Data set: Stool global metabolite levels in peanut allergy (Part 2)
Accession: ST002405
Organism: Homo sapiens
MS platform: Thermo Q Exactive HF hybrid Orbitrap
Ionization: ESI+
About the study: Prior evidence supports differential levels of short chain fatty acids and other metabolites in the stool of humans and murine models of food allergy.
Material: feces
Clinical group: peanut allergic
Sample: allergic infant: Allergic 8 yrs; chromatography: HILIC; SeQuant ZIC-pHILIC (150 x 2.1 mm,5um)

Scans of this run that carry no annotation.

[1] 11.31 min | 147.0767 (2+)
<pre>
56.0504; 516
64.9281; 1403
77.9412; 585
78.4932; 549
78.5306; 490
78.5527; 630
78.6299; 531
83.0692; 1312
84.0450; 10000
84.0815; 539
88.0399; 3374
96.2239; 528
123.9644; 2715
129.0745; 500
130.0499; 9976
131.7272; 475
147.0760; 1572
153.6423; 503
</pre>

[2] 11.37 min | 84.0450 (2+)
<pre>
56.0503; 4180
75.3897; 198
77.9413; 264
78.6190; 252
78.6951; 212
78.7010; 245
78.7070; 254
82.1432; 214
82.2349; 254
84.0450; 10000
85.9266; 240
86.0204; 255
86.3602; 293
86.3659; 237
89.9715; 256
96.2266; 198
104.0036; 219
104.0135; 195
</pre>

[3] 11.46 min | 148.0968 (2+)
<pre>
56.0503; 879
68.0504; 598
71.0499; 669
84.0451; 10000
85.0483; 1044
86.0609; 1166
88.0399; 6738
89.0243; 452
102.0554; 3533
112.0760; 642
113.0599; 1138
130.0501; 3511
130.0866; 1995
131.0537; 1393
131.0708; 571
148.0969; 5303
</pre>

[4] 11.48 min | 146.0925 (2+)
<pre>
55.0551; 898
60.0566; 758
60.0817; 200
69.0345; 500
72.9062; 186
79.3173; 191
82.0658; 2861
82.8256; 182
82.9717; 172
86.0607; 3501
87.0447; 3860
100.0763; 677
104.0709; 949
111.0562; 174
128.0709; 1650
128.0820; 657
146.0927; 10000
155.0819; 185
</pre>

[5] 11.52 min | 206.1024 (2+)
<pre>
55.0188; 199
55.0552; 83
60.0453; 470
79.0550; 203
80.0502; 526
82.0660; 172
84.0452; 100
106.0656; 222
110.0605; 619
122.0604; 453
124.0763; 163
134.0600; 177
140.0712; 240
152.0707; 359
160.0971; 76
170.0811; 1129
188.0918; 1613
206.1024; 10000
</pre>

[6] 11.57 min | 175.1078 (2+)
<pre>
56.0504; 2856
68.0502; 1535
70.0659; 6650
83.0610; 4029
84.0451; 9011
102.0553; 914
111.0557; 2124
112.0760; 1444
115.0869; 10000
116.0710; 1835
129.0660; 4373
130.0500; 4611
139.0502; 624
139.0868; 891
157.0609; 9780
157.0970; 2180
158.0812; 5587
175.1072; 2394
</pre>

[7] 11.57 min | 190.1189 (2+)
<pre>
56.0504; 459
84.0450; 5435
84.0814; 1454
85.0847; 1329
102.0555; 1337
127.0866; 653
129.1021; 329
130.0500; 10000
130.1060; 1041
144.0656; 668
148.0604; 2245
154.0500; 536
172.0607; 583
173.0913; 1113
</pre>

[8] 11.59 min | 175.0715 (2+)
<pre>
56.0503; 1483
68.0502; 685
70.0659; 3706
71.0500; 437
83.0610; 1979
84.0450; 4390
102.0553; 472
111.0556; 1240
112.0760; 804
115.0869; 5742
116.0709; 1220
129.0660; 2202
130.0500; 2063
139.0864; 544
157.0609; 4509
157.0970; 1270
158.0812; 2927
175.0714; 10000
</pre>

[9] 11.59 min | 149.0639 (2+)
<pre>
56.0505; 666
57.0538; 766
78.8780; 334
78.8825; 343
84.0451; 3105
85.0482; 10000
102.0553; 861
103.0588; 2800
131.0536; 4355
149.0638; 1489
</pre>

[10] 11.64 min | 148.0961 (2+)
<pre>
56.0503; 903
84.0450; 10000
102.0554; 2700
130.0499; 3091
</pre>

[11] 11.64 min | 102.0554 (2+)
<pre>
56.0503; 4343
84.0450; 10000
85.0289; 578
102.0551; 458
</pre>

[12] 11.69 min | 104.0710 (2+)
<pre>
68.0503; 364
69.0342; 2844
86.0606; 2727
87.0447; 10000
104.0710; 909
</pre>

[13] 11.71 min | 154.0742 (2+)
<pre>
60.0574; 1106
89.0555; 10000
107.0658; 3330
113.0001; 1166
136.0637; 3906
154.0741; 1434
</pre>

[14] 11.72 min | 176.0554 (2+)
<pre>
70.0294; 1142
70.0659; 1835
71.0499; 2023
71.0692; 1245
74.0244; 3037
88.0399; 7051
115.0866; 1036
116.0345; 2465
116.0904; 2286
117.0742; 490
130.0500; 1567
130.0974; 2041
134.0448; 10000
158.0448; 2333
158.0639; 799
158.0811; 597
158.1012; 916
159.0854; 1737
</pre>

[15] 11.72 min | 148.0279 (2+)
<pre>
56.0503; 877
84.0450; 10000
102.0554; 3098
130.0500; 3132
</pre>

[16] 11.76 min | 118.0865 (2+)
<pre>
55.0551; 5557
56.0503; 3643
59.0500; 1494
72.0816; 566
82.0658; 305
83.0498; 1832
100.0762; 3342
101.0602; 10000
118.0867; 1357
</pre>

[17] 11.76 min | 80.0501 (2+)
<pre>
53.0395; 140
80.0502; 10000
</pre>

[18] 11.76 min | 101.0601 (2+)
<pre>
55.0551; 10000
57.0537; 321
59.0500; 2986
83.0498; 2039
101.0602; 4072
</pre>

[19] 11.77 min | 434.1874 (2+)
<pre>
70.0660; 436
72.0815; 738
74.0066; 298
76.0223; 162
84.0814; 415
99.0558; 242
107.9941; 155
112.0401; 184
112.1127; 153
127.0865; 551
169.0971; 696
201.0690; 370
306.1301; 177
323.1565; 465
374.1692; 140
392.1798; 239
416.1782; 399
434.1886; 10000
</pre>

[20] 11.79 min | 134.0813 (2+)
<pre>
55.0187; 752
56.0504; 626
60.0453; 452
68.0502; 2455
69.0342; 2864
70.0659; 936
71.0499; 1656
74.0244; 3015
80.0500; 716
88.0399; 2147
98.0606; 7378
99.0446; 961
116.0709; 5024
117.0548; 377
134.0813; 10000
</pre>

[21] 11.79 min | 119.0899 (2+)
<pre>
55.0551; 1595
56.0504; 1671
56.0584; 3684
57.0537; 2546
59.0500; 693
60.0532; 752
73.0847; 422
83.0694; 355
84.0531; 1600
101.0602; 834
101.0795; 3188
102.0635; 10000
119.0902; 1685
</pre>

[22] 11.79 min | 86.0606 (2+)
<pre>
68.0503; 566
69.0343; 10000
86.0606; 5049
</pre>

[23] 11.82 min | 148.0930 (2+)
<pre>
56.0503; 870
84.0451; 10000
102.0555; 3350
130.0500; 3372
</pre>

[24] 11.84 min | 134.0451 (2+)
<pre>
55.0187; 1001
55.0552; 334
56.0502; 722
60.0452; 943
68.0502; 4424
69.0343; 4970
70.0660; 1611
71.0498; 1530
74.0244; 9105
80.0500; 1258
88.0399; 5801
98.0605; 10000
99.0446; 1164
116.0344; 975
116.0708; 7690
117.0548; 592
134.0446; 844
</pre>

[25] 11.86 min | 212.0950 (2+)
<pre>
58.0660; 610
59.0499; 77
70.0660; 69
72.0813; 442
88.0763; 236
90.0919; 296
96.0449; 298
123.0112; 302
168.0685; 143
212.0950; 10000
</pre>

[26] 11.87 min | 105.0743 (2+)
<pre>
70.0376; 2896
87.0448; 837
87.0638; 2308
88.0480; 10000
105.0744; 857
</pre>

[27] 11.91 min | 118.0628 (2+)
<pre>
55.0551; 4785
56.0503; 3867
59.0500; 1312
72.0815; 368
82.0656; 369
83.0499; 1705
100.0762; 3457
101.0602; 10000
</pre>

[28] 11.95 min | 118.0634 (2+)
<pre>
55.0551; 4890
56.0503; 3555
59.0500; 1283
72.0814; 369
82.0659; 307
83.0498; 1633
100.0762; 3220
101.0602; 10000
</pre>

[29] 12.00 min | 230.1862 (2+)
<pre>
58.0660; 250
72.0451; 480
72.0816; 209
100.0762; 5386
114.0917; 402
213.1600; 384
230.1863; 10000
</pre>

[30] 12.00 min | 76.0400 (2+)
<pre>
54.1222; 723
58.9314; 903
61.2845; 664
66.9394; 657
69.3579; 944
69.4011; 899
69.4047; 750
69.4879; 740
70.6927; 722
72.4848; 811
76.0400; 10000
78.8326; 731
78.9082; 717
82.2577; 812
82.2847; 818
82.3799; 669
86.0973; 914
86.3558; 952
</pre>

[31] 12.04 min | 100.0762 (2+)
<pre>
56.0503; 10000
57.0343; 547
72.0815; 1614
82.0656; 514
100.0761; 4661
</pre>

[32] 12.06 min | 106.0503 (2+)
<pre>
60.0452; 10000
70.0297; 326
88.0399; 1481
106.0502; 684
</pre>

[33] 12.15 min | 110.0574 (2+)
<pre>
63.0490; 10000
92.0468; 1497
110.0574; 797
</pre>

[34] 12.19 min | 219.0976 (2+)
<pre>
78.1637; 378
84.0449; 2900
90.0556; 829
102.0551; 977
130.0498; 1174
148.0604; 10000
173.0914; 325
201.0872; 1404
219.0979; 2512
</pre>

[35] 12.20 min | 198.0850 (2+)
<pre>
58.0660; 621
64.4136; 181
74.6227; 181
77.8365; 230
77.9431; 224
81.5304; 181
85.1139; 199
85.2803; 207
86.3622; 293
93.6621; 213
96.2228; 259
107.8742; 208
138.0526; 2769
140.1436; 713
153.0633; 3154
155.0792; 1012
181.0583; 2588
198.0849; 10000
</pre>

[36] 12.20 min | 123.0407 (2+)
<pre>
72.2393; 809
75.3216; 781
75.3875; 884
75.4464; 703
75.4660; 817
78.7021; 969
78.7212; 988
78.7652; 815
80.0500; 1014
82.0145; 2905
82.1315; 750
82.2610; 841
86.0957; 795
94.4342; 699
95.0497; 741
96.2133; 747
100.0249; 10000
118.0353; 2490
</pre>

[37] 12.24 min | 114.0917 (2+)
<pre>
69.0706; 705
70.0659; 528
70.6915; 154
72.0813; 143
72.3871; 143
75.4702; 128
77.9374; 136
78.6787; 125
78.7397; 123
78.9770; 136
79.0550; 703
90.3554; 126
96.0813; 447
96.2194; 122
97.0651; 135
107.8726; 118
114.0917; 10000
132.3742; 164
</pre>

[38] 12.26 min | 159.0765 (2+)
<pre>
70.0659; 10000
86.0606; 338
113.0713; 6421
114.0553; 1331
115.0869; 800
116.0709; 362
142.1225; 496
159.0764; 3337
</pre>

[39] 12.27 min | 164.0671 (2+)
<pre>
55.0552; 2450
56.0502; 1612
57.0343; 829
74.0245; 3265
78.8226; 356
82.0144; 2261
82.0658; 3727
83.0498; 988
100.0248; 10000
100.0762; 7996
101.0602; 8488
107.8769; 322
118.0352; 3398
118.0865; 2921
123.0407; 1296
128.0710; 2783
146.0811; 5545
154.4334; 338
</pre>

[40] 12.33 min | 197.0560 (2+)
<pre>
75.9579; 62
78.0343; 68
79.2568; 65
79.2915; 59
79.2976; 68
79.3545; 89
82.8567; 56
86.6673; 70
86.7329; 60
95.1248; 60
96.2180; 58
105.0454; 107
107.8717; 71
125.0347; 111
133.0395; 443
151.0503; 740
169.0610; 307
197.0557; 10000
</pre>

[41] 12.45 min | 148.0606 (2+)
<pre>
56.0503; 1204
75.0348; 305
78.2853; 303
81.8553; 338
84.0450; 10000
85.6200; 435
88.0400; 1744
102.0555; 2930
105.0662; 1888
130.0499; 2993
130.0875; 325
131.0449; 312
148.0602; 1172
</pre>

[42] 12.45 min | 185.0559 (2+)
<pre>
82.2109; 317
94.0293; 1431
122.0245; 339
140.0342; 2224
168.0292; 10000
</pre>

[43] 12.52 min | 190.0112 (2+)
<pre>
75.4691; 731
78.5873; 845
78.6342; 768
78.6853; 1004
78.7102; 801
78.7510; 806
84.0448; 892
85.9437; 1203
86.3573; 927
90.0440; 763
94.3575; 727
96.2181; 722
116.0707; 775
130.0502; 724
149.0233; 1134
172.0961; 4351
184.4701; 801
190.0113; 10000
</pre>

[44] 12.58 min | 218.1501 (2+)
<pre>
56.0503; 416
84.0814; 10000
129.1025; 1744
147.1127; 883
201.1235; 1942
218.1503; 3699
</pre>

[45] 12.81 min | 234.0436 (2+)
<pre>
58.9958; 1508
88.0400; 371
100.0222; 2427
112.0738; 430
144.9930; 3406
146.0269; 7075
192.0325; 10000
216.0966; 743
</pre>

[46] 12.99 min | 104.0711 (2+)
<pre>
58.0660; 2209
68.0504; 1545
69.0345; 1952
71.7087; 1179
73.7501; 1132
77.9432; 1602
78.1793; 1144
78.2567; 1304
81.6917; 1260
85.5346; 1398
86.0605; 8066
86.3654; 1602
87.0449; 5728
89.4844; 1133
98.5288; 1323
104.0709; 10000
107.8796; 1355
114.5635; 1201
</pre>

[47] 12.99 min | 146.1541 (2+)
<pre>
60.0816; 2145
69.0705; 987
77.9418; 190
77.9667; 143
78.1345; 167
78.1429; 168
78.1711; 142
81.4710; 146
82.0657; 146
85.2116; 152
85.3855; 141
85.4442; 139
87.0810; 144
89.4427; 137
93.7825; 150
107.8772; 163
128.0725; 139
146.1540; 10000
</pre>

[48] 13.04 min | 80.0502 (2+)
<pre>
53.0395; 167
80.0502; 10000
</pre>

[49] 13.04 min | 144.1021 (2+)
<pre>
54.1209; 102
67.0548; 105
77.8833; 97
77.9344; 93
77.9614; 101
77.9689; 102
77.9736; 104
79.0548; 628
81.0706; 2444
81.4731; 101
85.2112; 99
85.2197; 125
89.2155; 91
89.2308; 99
109.0651; 947
126.0914; 1078
127.0755; 242
144.1020; 10000
</pre>

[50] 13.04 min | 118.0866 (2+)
<pre>
55.0551; 3088
56.0503; 3113
70.6929; 658
72.0815; 10000
72.1105; 742
72.1153; 718
75.2070; 654
78.5134; 853
78.5836; 885
82.0352; 671
85.8081; 757
94.1693; 670
94.1782; 741
100.0762; 3755
101.0601; 5449
107.8730; 781
118.0867; 5518
131.6462; 676
</pre>

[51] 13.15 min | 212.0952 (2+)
<pre>
58.0660; 585
59.0500; 92
72.0815; 489
88.0764; 171
90.0920; 322
123.0114; 334
168.0690; 85
212.0952; 10000
</pre>

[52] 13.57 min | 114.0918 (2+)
<pre>
58.1482; 113
68.0502; 212
69.0707; 492
69.7679; 147
72.5514; 139
72.7551; 110
75.7374; 128
75.7425; 112
77.9378; 109
79.0550; 839
79.1451; 117
82.6170; 107
86.3983; 130
90.4780; 128
95.1578; 109
96.0812; 564
114.0917; 10000
121.7734; 113
</pre>

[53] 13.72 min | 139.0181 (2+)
<pre>
56.9657; 10000
58.9357; 2312
59.3188; 1396
72.2966; 2031
75.2298; 1613
75.4075; 1594
77.9440; 2025
78.5586; 2148
78.7234; 1588
78.7511; 1582
82.0607; 1920
82.0870; 1824
82.1308; 1681
82.2921; 1659
85.9005; 1652
86.0412; 2450
86.0469; 2477
96.2269; 1582
</pre>

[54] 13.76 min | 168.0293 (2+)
<pre>
66.0346; 389
94.0293; 2277
112.0395; 189
122.0238; 302
140.0343; 4893
168.0292; 10000
</pre>

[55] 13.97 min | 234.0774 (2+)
<pre>
69.8945; 296
72.7865; 285
72.8743; 296
75.8684; 282
75.8739; 323
79.1787; 291
79.2041; 289
79.3648; 295
82.7868; 320
86.5942; 351
95.0354; 313
95.2115; 327
96.2279; 309
99.7218; 300
112.0737; 1287
144.9931; 7383
217.1071; 1306
234.0771; 10000
</pre>

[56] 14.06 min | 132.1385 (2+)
<pre>
55.0551; 1877
60.0816; 3894
72.1790; 197
72.2722; 167
73.0656; 1282
78.5133; 184
78.5962; 223
78.6284; 198
78.6620; 175
78.6987; 177
82.1106; 190
85.8979; 167
85.9092; 178
85.9588; 163
86.0971; 1890
96.2185; 287
107.8730; 197
132.1384; 10000
</pre>

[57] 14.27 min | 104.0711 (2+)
<pre>
58.0660; 3049
69.4019; 1936
70.6911; 1960
72.3201; 1951
75.4207; 2084
78.7547; 1652
78.7667; 1708
78.9392; 1691
82.3560; 1775
85.9637; 1964
86.0544; 1648
86.0606; 8564
86.0745; 1779
86.3547; 1731
87.0448; 1675
96.2173; 1702
104.0709; 10000
107.8717; 1825
</pre>

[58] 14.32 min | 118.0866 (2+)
<pre>
55.0551; 152
56.0504; 963
58.0660; 85
69.0346; 82
71.0499; 1299
72.0816; 422
82.0658; 1577
100.0762; 1451
118.0866; 10000
</pre>

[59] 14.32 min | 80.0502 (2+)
<pre>
53.0395; 184
80.0502; 10000
</pre>

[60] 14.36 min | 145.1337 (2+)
<pre>
72.0816; 4729
72.6851; 339
72.6911; 330
75.8556; 327
79.1401; 488
79.1616; 325
79.1658; 368
86.0607; 549
94.8582; 334
94.9662; 390
107.8742; 361
116.0166; 334
121.7840; 421
121.9663; 1169
122.3722; 349
128.1071; 10000
132.6900; 337
145.1336; 3228
</pre>

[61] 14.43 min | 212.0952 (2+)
<pre>
58.0660; 460
59.0500; 80
70.0658; 62
72.0815; 374
88.0762; 146
90.0921; 289
123.0113; 294
168.0688; 127
195.1133; 122
212.0952; 10000
</pre>

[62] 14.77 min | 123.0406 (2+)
<pre>
51.4961; 490
72.6149; 536
72.7607; 536
72.7652; 498
72.7877; 535
79.0399; 606
79.0940; 504
79.1528; 542
80.0501; 735
82.0146; 2703
82.7201; 478
90.3152; 543
96.2270; 510
100.0249; 10000
107.8772; 547
118.0353; 3123
132.7910; 523
137.0761; 500
</pre>

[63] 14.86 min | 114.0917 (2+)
<pre>
54.1260; 110
55.0551; 109
58.9346; 100
68.0505; 107
69.0706; 520
72.0817; 96
72.5284; 102
72.7622; 121
75.7298; 97
75.7435; 120
79.0548; 624
79.1017; 99
86.6034; 111
96.0810; 585
96.2253; 132
97.0651; 114
107.8775; 133
114.0917; 10000
</pre>

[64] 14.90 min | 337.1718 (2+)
<pre>
68.0504; 245
69.0343; 265
70.0659; 3699
71.0500; 113
98.0606; 312
99.0447; 257
116.0709; 608
117.0552; 141
133.0968; 434
134.0815; 268
159.0783; 119
162.0765; 374
180.0864; 964
222.1092; 284
292.1502; 139
319.1614; 313
337.1717; 10000
</pre>

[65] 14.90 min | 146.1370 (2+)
<pre>
69.5084; 844
75.5510; 887
75.5554; 1028
78.8673; 753
78.8765; 987
78.9004; 932
82.4168; 748
82.4217; 963
86.0975; 3062
86.2114; 826
87.1004; 7715
94.6192; 814
96.2254; 742
107.8798; 1044
109.7006; 788
129.1105; 7798
146.1373; 10000
154.3706; 844
</pre>

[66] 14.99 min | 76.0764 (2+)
<pre>
58.0660; 10000
76.0763; 930
</pre>

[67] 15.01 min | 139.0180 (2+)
<pre>
56.9656; 10000
58.2294; 2664
64.4183; 3547
69.8089; 2629
70.6995; 3350
72.7460; 3042
75.7234; 3115
75.7551; 3066
75.9254; 2825
79.3202; 3816
79.3439; 2668
82.8237; 2625
107.8818; 2891
117.2196; 2964
119.0035; 2698
121.7892; 2852
122.1677; 3049
122.4024; 2678
</pre>

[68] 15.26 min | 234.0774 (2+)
<pre>
70.7015; 285
72.7817; 247
75.9224; 255
77.9512; 254
79.1520; 282
79.1749; 271
79.1991; 255
79.2640; 272
79.2745; 231
82.8380; 241
86.3704; 286
107.8901; 290
112.0739; 1569
132.7496; 268
144.9931; 7290
154.8469; 281
217.1070; 441
234.0772; 10000
</pre>

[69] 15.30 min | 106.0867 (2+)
<pre>
54.1290; 651
60.0452; 783
67.0086; 665
69.8119; 627
70.0659; 8027
71.0499; 10000
72.6905; 779
72.7072; 799
72.7856; 601
75.8123; 822
75.8631; 636
82.6970; 742
82.7229; 679
86.5275; 615
88.0763; 5547
90.5938; 602
106.0867; 6558
121.7886; 630
</pre>

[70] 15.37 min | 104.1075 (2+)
<pre>
58.0659; 417
60.0817; 2141
69.3990; 66
69.5186; 84
72.3356; 74
75.4405; 69
78.8561; 74
86.0604; 143
86.1024; 67
86.1274; 66
86.1925; 79
86.3685; 91
104.1075; 10000
112.5951; 73
</pre>

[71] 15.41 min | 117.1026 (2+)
<pre>
58.0660; 320
72.0453; 381
100.0762; 10000
117.1025; 303
</pre>

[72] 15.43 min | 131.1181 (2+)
<pre>
72.0452; 463
72.0815; 6245
114.0917; 10000
131.1180; 2610
</pre>

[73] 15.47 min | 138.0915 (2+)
<pre>
72.7641; 303
72.8096; 360
72.8451; 313
75.8909; 330
75.9439; 427
77.9422; 380
79.2341; 352
79.3503; 360
91.0547; 534
93.0703; 606
96.2263; 449
99.6245; 310
99.7558; 317
103.0550; 1453
107.8812; 426
110.3487; 360
121.0651; 10000
138.0916; 1727
</pre>

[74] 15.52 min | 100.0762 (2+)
<pre>
55.0551; 578
56.0502; 263
58.0659; 238
58.9361; 181
67.0606; 190
69.8684; 188
72.0451; 859
72.6624; 195
72.6757; 205
72.7230; 185
72.8098; 184
75.7884; 199
79.2831; 213
82.0659; 294
83.0607; 190
83.0861; 836
100.0762; 10000
107.8794; 240
</pre>
